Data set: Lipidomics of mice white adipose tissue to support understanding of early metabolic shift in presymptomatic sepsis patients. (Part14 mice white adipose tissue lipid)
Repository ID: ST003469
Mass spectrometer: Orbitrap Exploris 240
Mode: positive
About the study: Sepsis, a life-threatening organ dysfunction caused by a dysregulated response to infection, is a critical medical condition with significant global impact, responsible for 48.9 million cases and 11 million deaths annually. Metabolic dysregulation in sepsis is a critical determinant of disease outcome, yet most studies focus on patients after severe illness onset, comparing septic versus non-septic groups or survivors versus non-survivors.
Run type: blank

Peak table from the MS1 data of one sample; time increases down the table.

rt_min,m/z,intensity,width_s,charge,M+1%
14.57,759.901,2.0e5,11,-,-
14.57,1459.315,2.0e5,9,-,-
14.57,619.527,1.8e5,16,-,-
14.57,936.569,1.6e5,132,-,-
14.57,598.452,1.4e5,6,-,-
14.57,702.536,1.4e5,10,-,-
14.58,1216.401,1.9e6,3,1,108
14.58,1230.408,1.7e6,4,1,99
14.58,1356.322,1.4e6,8,1,96
14.58,1229.400,8.0e5,4,-,-
14.58,548.504,6.0e5,44,-,-
14.58,359.029,4.6e5,4,-,-
14.58,1430.354,4.6e5,6,-,-
14.58,1113.285,4.4e5,3,1,64
14.58,1215.385,4.1e5,3,-,-
14.58,1111.290,4.0e5,3,1,89
14.58,1246.344,2.6e5,6,-,-
14.58,1175.348,2.5e5,3,-,-
14.58,473.377,2.2e5,5,-,-
14.58,1400.245,2.0e5,8,-,-
14.58,394.353,1.9e5,15,-,-
14.58,285.010,1.8e5,3,-,-
14.58,297.098,1.8e5,3,-,-
14.58,628.382,1.6e5,15,-,-
14.58,926.687,1.6e5,6,-,-
14.58,628.551,1.6e5,13,-,-
14.58,297.348,1.5e5,3,-,-
14.58,661.538,1.4e5,12,-,-
14.59,203.086,6.1e5,5,-,-
14.59,629.196,3.4e5,56,-,-
14.59,1101.306,2.1e5,8,-,-
14.59,597.224,1.9e5,20,-,-
14.59,672.411,1.8e5,27,-,-
14.59,869.147,1.5e5,8,-,-
14.59,604.456,1.3e5,6,-,-
14.61,1354.334,5.5e5,5,1,131
14.61,832.278,4.8e5,3,1,68
14.61,1130.331,4.8e5,3,1,113
14.61,528.411,2.2e5,31,-,-
14.62,1261.376,1.4e6,4,-,-
